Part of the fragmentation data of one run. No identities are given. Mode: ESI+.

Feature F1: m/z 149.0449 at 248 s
m/z|相対強度
65.039|343
73.047|84
75.027|48
91.058|146
93.033|148
93.070|41
111.044|106
121.029|1000
121.040|207
149.045|79

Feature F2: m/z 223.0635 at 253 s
m/z|相対強度
57.071|221
71.957|93
73.047|229
91.058|273
104.051|110
127.851|117
133.991|92
149.023|1000
207.033|106
223.064|363

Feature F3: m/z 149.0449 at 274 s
m/z|相対強度
65.039|240
73.047|499
75.027|149
91.058|1000
93.037|450
121.029|723
121.038|137
149.045|529

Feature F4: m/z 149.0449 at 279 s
m/z|相対強度
65.039|226
73.047|460
75.027|337
91.058|1000
93.037|310
121.029|636
121.039|175
149.044|520

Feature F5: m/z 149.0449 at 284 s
m/z|相対強度
72.893|89
73.048|214
75.027|213
91.058|1000
93.037|419
116.967|102
117.866|81
121.029|487
121.039|114
130.983|93
149.045|397

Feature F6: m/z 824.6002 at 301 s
m/z|相対強度
74.097|690
132.163|48
219.803|117
219.831|211
302.185|45
303.331|54
329.153|41
339.258|48
376.259|1000
394.758|43
449.351|236

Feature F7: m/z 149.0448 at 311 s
m/z|相対強度
65.039|200
73.047|512
75.027|315
91.058|1000
93.038|622
102.002|149
121.028|836
121.038|152
149.045|588

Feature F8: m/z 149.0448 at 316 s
m/z|相対強度
73.047|490
75.027|309
91.058|1000
93.037|600
115.971|153
121.029|695
149.044|702

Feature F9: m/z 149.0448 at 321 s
m/z|相対強度
73.047|559
75.027|276
91.058|1000
93.037|455
121.029|587
133.015|164
141.904|108
149.045|421

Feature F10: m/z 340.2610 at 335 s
m/z|相対強度
57.071|98
74.097|1000
98.985|345
155.046|48
220.878|140
257.284|40

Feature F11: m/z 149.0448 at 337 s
m/z|相対強度
65.039|234
73.047|446
75.026|238
91.058|790
93.037|440
121.028|1000
121.039|260
149.044|285

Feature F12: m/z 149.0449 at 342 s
m/z|相対強度
64.883|132
65.039|171
73.047|467
75.026|277
91.058|1000
91.064|179
93.037|391
93.070|140
121.029|583
121.038|130
149.044|434

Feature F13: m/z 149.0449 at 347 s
m/z|相対強度
65.039|250
73.047|468
75.027|225
91.058|883
93.037|394
93.069|204
110.054|171
121.029|1000
121.038|260
149.045|661

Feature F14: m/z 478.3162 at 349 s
m/z|相対強度
57.071|122
74.097|1000
218.780|166

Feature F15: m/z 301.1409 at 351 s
m/z|相対強度
76.059|34
84.081|149
165.978|41
245.078|57
301.141|1000

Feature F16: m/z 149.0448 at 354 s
m/z|相対強度
65.039|275
73.047|112
75.027|83
91.058|357
93.035|89
111.045|65
121.029|1000
121.040|195
149.045|196

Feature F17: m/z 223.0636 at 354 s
m/z|相対強度
57.962|99
91.058|279
218.763|1000
223.064|266

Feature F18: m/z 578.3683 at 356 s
m/z|相対強度
55.905|46
57.070|136
74.097|1000
81.115|50
92.893|46
92.899|53
217.852|180
217.879|288
303.316|69
303.350|53
352.892|49
352.943|50
394.230|54
431.385|53

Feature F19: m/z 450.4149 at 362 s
m/z|相対強度
57.071|132
74.097|1000
218.850|94
218.876|101

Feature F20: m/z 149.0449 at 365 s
m/z|相対強度
73.048|402
75.027|254
90.878|179
91.052|167
91.058|1000
93.037|395
111.136|165
121.029|883
121.038|227
149.046|466

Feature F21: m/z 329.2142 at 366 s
m/z|相対強度
55.019|1000
57.070|76
71.086|46
73.029|53
89.006|285
115.022|183
143.016|226
220.002|113

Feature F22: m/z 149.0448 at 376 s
m/z|相対強度
76.985|529
91.058|1000
149.044|697

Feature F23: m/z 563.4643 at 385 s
m/z|相対強度
177.213|61
226.830|55
299.257|107
303.338|128
325.245|54
423.774|57
563.464|1000

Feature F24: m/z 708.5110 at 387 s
m/z|相対強度
55.029|43
57.071|201
74.097|44
137.970|42
231.814|43
258.160|41
303.316|42
327.078|219
383.139|380
439.203|608
440.371|47
473.502|40
495.265|1000
551.329|476
607.390|265
663.449|45

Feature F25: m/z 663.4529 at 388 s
m/z|相対強度
57.071|184
224.154|76
327.078|319
383.140|380
439.204|597
495.266|1000
551.329|394
607.386|107

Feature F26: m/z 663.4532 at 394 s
m/z|相対強度
55.028|43
57.071|272
224.145|75
327.078|460
352.091|40
383.141|555
439.202|683
495.266|1000
551.328|382
607.388|98

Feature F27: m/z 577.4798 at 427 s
m/z|相対強度
85.091|55
95.074|70
296.777|69
303.318|91
414.254|67
577.481|1000

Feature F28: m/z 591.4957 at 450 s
m/z|相対強度
224.121|114
224.143|113
303.321|61
303.893|61
591.497|1000

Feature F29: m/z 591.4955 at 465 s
m/z|相対強度
71.086|36
299.259|59
303.342|71
327.285|49
591.496|1000

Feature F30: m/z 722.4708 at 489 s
m/z|相対強度
107.045|53
124.938|300
167.979|517
176.992|96
185.990|199
190.186|56
191.985|55
287.197|71
301.210|122
303.321|107
365.091|67
401.208|187
415.221|111
423.186|98
466.226|112
480.244|62
598.824|57
615.165|53
679.421|70
720.084|73
722.471|1000

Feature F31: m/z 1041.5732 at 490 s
m/z|相対強度
85.029|99
127.039|40
149.021|52
176.992|133
195.003|208
228.986|49
246.997|63
299.259|72
303.321|63
321.034|245
339.043|74
409.049|58
483.292|228
501.097|102
532.330|38
645.349|185
725.517|832
799.345|115
887.569|302
949.529|84
1026.627|42
1041.572|1000

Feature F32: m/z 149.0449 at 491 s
m/z|相対強度
67.899|215
73.047|262
80.059|217
91.043|171
91.058|1000
93.037|320
121.028|318
121.128|184
136.994|201
149.045|304

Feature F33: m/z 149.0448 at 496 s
m/z|相対強度
65.039|141
73.047|394
75.027|239
91.058|1000
93.037|376
121.029|432
149.045|409

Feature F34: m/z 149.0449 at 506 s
m/z|相対強度
65.039|221
73.047|767
75.027|308
88.979|132
91.058|1000
93.037|698
107.906|227
113.964|233
115.971|223
121.028|605
121.040|161
131.974|313
133.014|159
149.045|654

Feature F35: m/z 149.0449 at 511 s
m/z|相対強度
55.999|106
72.938|142
73.047|387
75.027|216
79.949|109
91.058|1000
93.037|474
107.906|239
113.964|208
115.970|302
121.029|464
131.974|175
138.986|107
143.927|156
149.045|447

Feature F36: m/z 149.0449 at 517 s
m/z|相対強度
65.039|111
72.938|174
73.047|390
75.027|302
87.108|128
91.058|1000
93.037|472
107.906|351
113.964|176
115.970|421
116.966|178
121.029|415
125.917|175
131.974|152
138.986|208
143.927|304
149.045|467

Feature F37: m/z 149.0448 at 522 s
m/z|相対強度
73.047|451
75.027|224
79.949|96
91.058|1000
93.037|401
107.906|152
113.964|105
115.970|386
116.966|193
121.029|282
121.039|115
125.917|166
138.986|122
143.928|178
149.045|548

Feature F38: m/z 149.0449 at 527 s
m/z|相対強度
55.049|94
72.938|96
73.047|386
75.027|204
79.949|122
88.070|85
89.947|88
91.058|1000
93.037|578
107.907|217
115.970|437
116.967|121
121.029|235
125.917|141
138.986|163
143.927|191
149.044|509

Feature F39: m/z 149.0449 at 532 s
m/z|相対強度
73.047|366
75.027|204
77.913|91
80.945|94
91.058|1000
93.037|417
107.906|285
113.964|123
115.970|283
116.967|143
121.029|337
121.039|163
143.927|159
149.045|514

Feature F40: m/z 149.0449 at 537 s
m/z|相対強度
65.039|182
73.047|423
75.027|405
87.871|97
91.058|1000
93.037|425
107.906|122
115.970|313
116.967|227
121.028|266
131.048|92
138.987|145
143.928|112
143.977|111
149.045|545

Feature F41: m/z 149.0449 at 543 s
m/z|相対強度
65.039|138
73.047|479
75.027|254
81.007|112
91.058|1000
93.037|368
107.906|247
115.970|329
116.966|165
121.029|282
124.099|107
138.986|168
143.927|165
149.044|580

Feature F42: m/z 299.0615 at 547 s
m/z|相対強度
91.058|35
92.048|33
165.951|34
199.215|34
220.197|171
220.223|73
281.050|82
283.028|210
285.027|119
299.062|1000

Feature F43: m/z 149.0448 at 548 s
m/z|相対強度
73.048|500
73.051|85
75.027|351
91.058|1000
93.038|493
107.906|205
115.970|278
116.966|167
121.028|262
136.001|98
138.986|161
143.928|120
149.045|469

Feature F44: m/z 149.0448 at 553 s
m/z|相対強度
71.972|103
73.047|387
75.027|207
91.058|1000
93.037|564
95.992|84
115.970|261
116.966|159
121.029|356
143.927|151
149.045|625

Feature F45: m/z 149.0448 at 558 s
m/z|相対強度
73.047|434
75.027|283
91.058|1000
93.037|372
107.906|106
115.970|219
116.966|106
121.029|196
128.088|82
149.045|579

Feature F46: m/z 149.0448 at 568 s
m/z|相対強度
58.934|84
73.047|443
75.027|297
91.058|1000
93.037|511
115.970|279
121.028|282
136.959|87
138.986|116
149.045|475

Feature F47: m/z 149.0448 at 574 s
m/z|相対強度
73.048|611
75.027|215
79.949|115
91.058|1000
93.037|518
115.970|206
121.028|280
133.014|115
149.045|505

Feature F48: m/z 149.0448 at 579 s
m/z|相対強度
55.903|72
57.900|77
73.047|528
75.027|264
91.058|1000
93.037|427
107.906|137
115.971|103
116.966|94
121.028|271
131.032|85
149.045|497

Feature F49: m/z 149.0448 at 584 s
m/z|相対強度
52.060|74
73.047|466
75.027|291
91.058|1000
93.037|506
93.071|82
107.906|116
115.970|177
121.028|346
121.039|100
149.045|536

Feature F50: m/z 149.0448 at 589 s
m/z|相対強度
73.047|514
75.026|392
91.058|1000
93.037|350
115.970|225
116.967|105
121.029|232
121.065|91
133.014|77
143.928|92
149.044|590

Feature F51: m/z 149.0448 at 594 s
m/z|相対強度
73.047|574
75.027|328
91.058|1000
93.037|526
115.970|149
116.967|158
121.029|316
133.014|95
138.986|95
149.045|451

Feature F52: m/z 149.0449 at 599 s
m/z|相対強度
59.018|65
73.048|389
75.027|233
91.058|1000
93.037|417
115.970|177
116.967|134
121.028|224
143.927|83
149.045|483

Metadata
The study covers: Botrytis cinerea, Bacillus subtilis
Acquired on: Q Exactive HF
Method: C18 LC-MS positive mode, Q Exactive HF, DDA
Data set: Botrytis-Bacillus - Interaction
Tags: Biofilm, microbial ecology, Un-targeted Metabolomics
